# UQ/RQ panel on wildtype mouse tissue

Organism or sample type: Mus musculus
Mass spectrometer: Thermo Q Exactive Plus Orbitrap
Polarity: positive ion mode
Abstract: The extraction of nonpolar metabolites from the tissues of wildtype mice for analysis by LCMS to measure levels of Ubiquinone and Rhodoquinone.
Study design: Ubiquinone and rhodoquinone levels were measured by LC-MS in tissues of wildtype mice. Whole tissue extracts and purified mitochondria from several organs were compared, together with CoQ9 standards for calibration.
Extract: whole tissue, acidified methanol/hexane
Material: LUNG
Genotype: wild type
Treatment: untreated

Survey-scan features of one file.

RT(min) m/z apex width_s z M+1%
8.64 796.644 2.4e4 5 - -
8.64 688.396 2.4e4 10 - -
8.64 847.641 2.4e4 2 - -
8.64 705.503 2.3e4 9 - -
8.65 925.714 5.2e4 3 - -
8.65 924.748 4.0e4 2 - -
8.65 955.720 2.3e4 1 1 79
8.65 947.760 2.3e4 1 - -
8.65 797.544 2.3e4 1 - -
8.66 817.592 3.8e4 17 - -
8.66 813.624 3.6e4 3 - -
8.66 861.611 3.6e4 1 - -
8.66 677.478 3.2e4 2 - -
8.66 916.700 3.2e4 1 - -
8.66 786.607 2.6e4 7 - -
8.66 877.574 2.6e4 1 1 32
8.66 953.725 3.7e4 3 - -
8.66 772.523 2.6e4 4 - -
8.66 924.779 4.8e4 1 - -
8.66 639.352 4.6e4 2 - -
8.66 679.460 3.5e4 5 - -
8.66 787.440 2.4e4 3 - -
8.67 925.697 5.8e4 3 - -
8.67 677.469 3.2e4 2 - -
8.67 846.622 2.5e4 3 - -
8.67 862.635 2.4e4 7 - -
8.67 899.715 5.1e4 2 - -
8.67 906.665 2.9e4 1 - -
8.67 815.641 2.6e4 15 - -
8.67 877.588 2.3e4 2 1 48
8.67 944.728 2.4e4 1 - -
8.68 900.679 2.3e4 2 - -
8.68 889.659 4.8e4 1 - -
8.68 837.578 4.0e4 13 - -
8.68 969.722 3.5e4 2 - -
8.68 811.583 3.4e4 1 - -
8.68 800.573 2.7e4 10 - -
8.68 965.710 2.4e4 1 - -
8.69 924.750 4.8e4 2 - -
8.69 647.475 3.6e4 2 - -
8.69 721.493 2.7e4 1 - -
8.69 877.578 2.6e4 1 - -
8.69 644.370 2.6e4 2 - -
8.69 751.501 2.6e4 10 - -
8.69 926.708 4.3e4 2 - -
8.70 923.631 3.6e4 12 - -
8.70 743.433 3.5e4 2 - -
8.70 788.592 2.5e4 2 - -
8.70 645.446 2.3e4 2 - -
8.70 649.436 5.6e4 10 - -
8.70 929.701 4.6e4 8 - -
8.70 906.661 4.1e4 10 - -
8.70 813.620 3.9e4 12 - -
8.70 677.475 3.6e4 8 - -
8.70 793.550 3.5e4 8 - -
8.70 946.727 3.4e4 8 - -
8.70 942.726 3.1e4 10 - -
8.70 851.576 2.6e4 2 - -
8.70 853.594 2.6e4 8 1 50
8.70 645.452 2.4e4 8 - -
8.70 954.717 2.4e4 2 - -
8.70 789.537 2.4e4 1 - -
8.70 755.564 2.4e4 3 - -
8.70 765.514 2.3e4 13 - -
8.70 775.433 4.9e4 32 - -
8.70 840.683 4.0e4 26 - -
8.70 773.555 3.8e4 9 - -
8.70 916.695 3.6e4 13 - -
8.70 963.727 2.5e4 2 - -
8.71 621.433 6.5e4 9 - -
8.71 967.650 4.9e4 8 - -
8.71 743.420 3.3e4 2 - -
8.71 955.725 2.6e4 2 - -
8.71 665.460 5.7e4 6 - -
8.71 650.434 2.4e4 2 1 57
8.72 615.591 6.1e4 9 - -
8.72 839.661 3.8e4 10 - -
8.72 814.645 3.6e4 2 - -
8.72 889.663 5.7e4 7 - -
8.72 621.439 5.4e4 1 - -
8.72 899.718 4.8e4 1 - -
8.72 926.695 4.6e4 4 - -
8.72 901.689 3.8e4 4 - -
8.72 952.694 3.7e4 11 - -
8.72 900.667 3.1e4 10 - -
8.72 961.717 3.0e4 20 - -
8.72 827.605 2.9e4 16 - -
8.72 723.477 2.8e4 3 - -
8.72 675.500 2.6e4 8 - -
8.72 930.710 2.6e4 1 - -
8.72 830.645 2.6e4 6 - -
8.72 877.575 2.5e4 2 - -
8.72 749.533 2.4e4 3 - -
8.72 971.739 2.3e4 3 - -
8.72 855.645 5.1e4 13 - -
8.72 949.674 4.8e4 15 - -
8.72 945.731 4.2e4 14 - -
8.72 647.473 4.0e4 3 - -
8.72 872.741 3.2e4 4 - -
8.72 796.643 3.1e4 3 - -
8.72 833.418 3.0e4 13 - -
8.72 957.713 2.7e4 18 1 57
8.72 675.490 2.6e4 2 - -
8.72 788.607 2.5e4 5 - -
8.72 890.645 2.5e4 10 - -
8.72 862.612 2.4e4 1 - -
8.72 979.700 2.3e4 15 - -
8.73 679.461 2.7e4 1 - -
8.73 809.548 2.8e4 1 - -
8.74 811.581 2.8e4 3 - -
8.74 688.516 2.4e4 3 - -
8.74 845.619 3.1e4 2 - -
8.75 751.500 2.3e4 3 - -
8.76 967.659 3.9e4 1 - -
8.76 952.704 3.1e4 3 - -
8.76 793.544 2.9e4 1 - -
8.76 946.739 2.8e4 1 - -
8.76 815.638 2.4e4 5 - -
8.76 786.613 2.4e4 4 - -
8.76 890.645 2.3e4 4 - -
8.77 679.455 3.3e4 2 - -
8.77 743.434 3.2e4 3 - -
8.77 673.483 2.7e4 2 - -
8.77 658.508 2.4e4 4 - -
8.77 650.440 2.3e4 8 - -
8.78 811.590 3.0e4 2 - -
8.78 755.558 2.5e4 5 - -
8.78 644.496 2.3e4 3 - -
8.78 761.594 2.4e4 4 - -
8.79 639.336 5.9e4 3 - -
8.79 855.643 5.5e4 3 1 77
8.79 899.725 5.4e4 3 - -
8.79 929.694 5.0e4 1 - -
8.79 647.462 5.0e4 6 - -
8.79 923.633 4.9e4 13 - -
8.79 967.652 4.9e4 3 - -
8.79 635.415 4.5e4 4 - -
8.79 785.584 3.8e4 9 - -
8.79 901.691 3.7e4 6 - -
8.79 993.671 3.6e4 9 - -
8.79 637.396 3.4e4 25 - -
8.79 946.731 3.3e4 4 - -
8.79 847.637 3.2e4 2 1 51
8.79 793.558 3.2e4 4 - -
8.79 877.594 2.9e4 4 - -
8.79 853.589 2.8e4 6 - -
8.79 721.487 2.7e4 8 - -
8.79 955.738 2.6e4 1 1 93
8.79 995.682 2.6e4 11 - -
8.79 971.748 2.6e4 3 - -
8.79 838.601 2.5e4 4 - -
8.79 821.589 2.5e4 1 - -
8.79 963.727 2.5e4 7 - -
8.79 758.590 2.4e4 15 - -
8.79 823.565 2.3e4 2 - -
8.79 795.537 2.3e4 2 - -
8.79 647.474 3.7e4 2 - -
8.79 833.561 2.8e4 5 - -
8.79 609.352 2.5e4 1 - -
8.80 952.692 3.4e4 8 - -
8.80 709.508 5.0e4 14 - -
8.80 861.637 4.3e4 17 - -
8.80 968.669 3.0e4 1 - -
8.80 954.729 2.4e4 10 - -
8.81 683.381 4.2e4 9 - -
8.81 837.576 4.1e4 12 - -
8.81 679.461 3.9e4 3 - -
8.81 929.701 3.9e4 2 1 68
8.81 770.623 3.5e4 30 - -
8.81 677.471 3.2e4 3 - -
8.81 673.491 2.9e4 3 - -
8.81 947.746 2.7e4 1 - -
8.81 955.720 2.6e4 1 - -
8.81 830.644 2.6e4 4 - -
8.81 701.410 3.3e4 3 1 47
8.82 926.705 3.6e4 2 - -
8.82 811.570 2.5e4 1 - -
8.82 743.418 2.4e4 1 - -
8.82 737.554 2.3e4 2 - -
8.84 743.422 3.4e4 3 - -
8.85 847.631 2.9e4 11 - -
8.85 772.531 2.5e4 2 - -
8.85 929.695 3.6e4 4 - -
8.85 830.643 2.4e4 8 - -
8.85 899.692 4.5e4 1 - -
8.85 827.605 2.7e4 3 - -
8.86 749.530 2.3e4 11 - -
8.86 677.479 3.3e4 3 - -
8.86 785.585 3.3e4 3 - -
8.86 679.468 3.3e4 1 - -
8.86 945.725 3.2e4 3 - -
8.86 793.550 3.1e4 6 - -
8.86 993.682 2.4e4 2 - -
8.86 751.500 2.4e4 8 - -
8.86 688.398 2.3e4 8 - -
8.87 900.678 2.3e4 1 - -
8.88 925.713 6.3e4 2 - -
8.88 683.363 5.0e4 2 - -
8.88 855.648 4.6e4 7 - -
8.88 647.473 4.4e4 2 - -
8.88 635.413 4.2e4 8 - -
8.88 785.573 3.4e4 3 - -
8.88 677.470 3.4e4 2 - -
8.88 827.607 3.3e4 2 - -
8.88 673.488 3.2e4 3 - -
8.88 947.731 3.2e4 3 - -
8.88 942.713 3.1e4 1 - -
8.88 748.532 3.0e4 14 - -
8.88 675.500 2.9e4 5 - -
8.88 833.570 2.8e4 3 - -
8.88 955.730 2.7e4 5 - -
8.88 957.714 2.7e4 4 1 47
8.88 609.358 2.4e4 9 - -
8.88 821.609 2.4e4 2 - -
8.88 666.451 2.3e4 4 - -
8.88 926.700 3.8e4 3 - -
8.88 949.682 3.7e4 1 - -
8.88 753.492 2.9e4 12 - -
8.88 797.547 2.3e4 3 - -
8.88 621.439 5.3e4 3 - -
8.88 773.555 3.9e4 5 - -
8.88 842.692 3.9e4 19 - -
8.88 811.585 2.6e4 6 - -
8.88 971.752 2.4e4 2 - -
8.89 639.337 5.8e4 3 - -
8.89 967.654 4.2e4 6 - -
8.89 862.637 2.3e4 2 - -
8.90 750.522 2.8e4 6 - -
8.90 946.730 2.8e4 4 - -
8.90 900.673 2.4e4 1 - -
8.90 673.498 2.3e4 1 - -
8.90 800.572 2.9e4 5 - -
8.91 677.482 3.0e4 1 - -
8.91 639.352 4.7e4 3 - -
8.91 899.727 4.6e4 3 - -
8.91 942.725 3.0e4 7 - -
8.91 955.721 2.5e4 2 - -
8.91 750.513 2.4e4 2 - -
8.91 837.586 3.0e4 1 - -
8.91 751.506 2.4e4 2 - -
8.92 709.504 4.6e4 1 - -
8.92 813.615 3.7e4 1 - -
8.92 647.462 3.4e4 2 - -
8.92 743.419 3.1e4 2 - -
8.92 621.424 4.7e4 1 - -
8.92 786.603 2.3e4 1 - -
8.93 649.437 5.2e4 14 - -
8.93 993.674 3.2e4 10 - -
8.93 811.586 3.0e4 2 - -
8.93 821.588 2.5e4 2 - -
8.94 887.711 6.8e4 64 - -
8.94 924.781 5.0e4 2 - -
8.94 866.699 4.8e4 27 - -
8.94 949.680 4.8e4 3 - -
8.94 926.707 4.7e4 1 - -
8.94 953.719 4.4e4 17 1 60
8.94 701.399 4.3e4 25 - -
8.94 906.658 4.1e4 22 - -
8.94 901.691 4.0e4 12 - -
8.94 743.434 3.9e4 2 1 44
8.94 840.686 3.5e4 1 - -
8.94 785.582 3.2e4 4 - -
8.94 969.715 3.1e4 2 1 66
8.94 950.659 3.0e4 1 - -
8.94 829.624 2.9e4 9 - -
8.94 846.625 2.9e4 16 - -
8.94 801.466 2.5e4 35 - -
8.94 705.504 2.4e4 11 - -
8.94 648.465 2.3e4 2 - -
8.94 888.747 2.3e4 4 - -
8.94 757.450 5.8e4 48 1 38
8.94 787.595 3.8e4 52 1 64
8.94 827.606 3.0e4 2 - -
8.94 963.737 2.3e4 1 - -
8.94 967.653 5.0e4 15 - -
8.94 924.749 4.7e4 6 - -
8.94 952.686 3.8e4 1 - -
8.94 942.726 3.4e4 5 - -
8.94 950.671 3.2e4 6 - -
8.94 930.708 2.8e4 2 - -
8.94 673.492 2.7e4 11 1 61
8.94 965.712 2.7e4 2 - -
8.94 645.452 2.5e4 2 - -
8.94 833.418 2.7e4 8 - -
8.95 947.740 2.5e4 1 - -
8.95 758.591 2.5e4 4 - -
8.95 679.460 3.5e4 8 - -
8.95 644.494 2.6e4 3 - -
8.96 765.515 2.9e4 16 - -
8.96 647.461 3.7e4 2 - -
8.96 967.668 3.8e4 1 - -
8.96 969.730 2.9e4 2 - -
8.96 737.478 2.4e4 2 - -
8.97 796.645 2.6e4 6 - -
8.97 864.622 3.8e4 5 - -
8.97 626.584 3.8e4 5 - -
8.97 952.700 3.0e4 4 - -
8.97 811.570 2.9e4 2 - -
8.97 877.592 2.8e4 3 - -
8.97 671.468 2.7e4 2 - -
8.97 995.688 2.3e4 3 - -
8.98 861.637 4.0e4 7 1 76
8.98 788.603 2.8e4 6 - -
8.98 761.595 2.5e4 8 - -
8.98 688.518 2.3e4 15 - -
8.98 665.459 6.6e4 17 - -
8.98 837.583 4.2e4 5 1 64
8.98 902.691 3.6e4 34 - -
8.98 815.638 2.7e4 6 - -
8.98 821.592 2.6e4 4 - -
8.98 639.337 6.4e4 4 - -
8.98 670.430 6.3e4 55 - -
8.98 926.697 5.3e4 3 - -
8.98 683.380 5.1e4 5 1 34
8.98 945.731 4.6e4 27 1 94
8.98 842.692 4.4e4 32 - -
8.98 952.688 4.4e4 5 - -
8.98 773.556 4.4e4 6 - -
8.98 856.653 4.3e4 13 - -
8.98 845.626 4.2e4 10 - -
8.98 916.691 3.9e4 7 - -
8.98 872.744 3.8e4 18 - -
8.98 785.577 3.7e4 2 - -
8.98 968.652 3.5e4 12 - -
8.98 959.715 3.3e4 9 - -
8.98 955.733 3.3e4 4 1 65
8.98 817.593 3.3e4 6 1 61
8.98 965.726 3.1e4 2 - -
8.98 900.668 3.1e4 5 - -
8.98 995.678 3.1e4 6 1 50
8.98 723.474 3.0e4 1 - -
8.98 890.646 3.0e4 12 - -
8.98 954.732 3.0e4 9 - -
8.98 800.574 2.9e4 7 - -
8.98 623.377 2.9e4 10 - -
8.98 833.564 2.8e4 11 - -
8.98 783.609 2.8e4 2 - -
8.98 650.438 2.8e4 5 - -
8.98 970.725 2.7e4 6 - -
8.98 675.501 2.6e4 3 - -
8.98 638.614 2.5e4 3 - -
8.98 812.632 2.3e4 7 - -
8.98 769.613 2.3e4 1 - -
8.98 666.449 2.3e4 5 - -
8.99 647.464 4.3e4 1 - -
8.99 969.708 2.4e4 2 - -
8.99 743.420 3.3e4 1 - -
8.99 797.549 2.6e4 2 - -
8.99 749.535 2.5e4 2 - -
8.99 831.647 2.4e4 2 - -
8.99 923.744 6.9e4 2 - -
9.00 872.732 3.4e4 2 - -
9.00 947.754 2.3e4 1 - -
9.02 743.435 3.2e4 2 - -
9.02 945.738 3.1e4 2 - -
9.03 621.424 5.6e4 1 - -
9.03 861.638 4.0e4 4 - -
9.03 880.594 3.9e4 2 - -
9.03 677.477 3.4e4 3 - -
9.03 811.589 2.6e4 3 - -
9.04 615.590 6.2e4 14 - -
9.04 751.503 2.4e4 5 - -
9.05 899.715 4.9e4 3 - -
9.05 647.474 3.9e4 5 - -
9.05 969.726 2.6e4 3 - -
9.05 955.727 2.6e4 1 1 57
9.05 633.447 2.4e4 4 - -
9.05 817.590 2.3e4 3 - -
9.05 639.352 4.1e4 3 1 39
9.05 753.489 2.8e4 3 - -
9.05 851.576 2.5e4 5 - -
9.05 862.637 2.4e4 6 - -
9.05 959.716 2.4e4 8 - -
9.05 738.501 2.3e4 7 - -
9.05 688.397 2.3e4 7 - -
9.06 924.749 3.1e4 1 - -
9.06 750.518 2.3e4 6 - -
9.07 639.336 6.0e4 3 - -
9.07 621.433 5.8e4 8 1 28
9.07 818.477 5.6e4 1 - -
9.07 899.719 4.7e4 2 - -
9.07 923.633 4.4e4 4 - -
9.07 827.610 3.8e4 1 - -
9.07 743.419 3.4e4 3 - -
9.07 950.668 3.4e4 5 - -
9.07 753.481 3.3e4 1 - -
9.07 957.713 3.1e4 5 1 61
9.07 847.632 3.1e4 6 - -
9.07 644.372 3.1e4 25 - -
9.07 862.496 2.9e4 32 - -
9.07 968.668 2.9e4 4 - -
9.07 644.494 2.6e4 3 - -
9.07 825.599 2.5e4 1 - -
9.07 783.575 2.5e4 2 - -
9.07 800.578 2.4e4 2 - -
9.07 619.432 5.3e4 21 - -
9.07 929.698 5.0e4 14 - -
9.07 845.625 4.2e4 19 - -
9.07 932.682 3.9e4 21 - -
9.07 793.551 3.8e4 12 - -
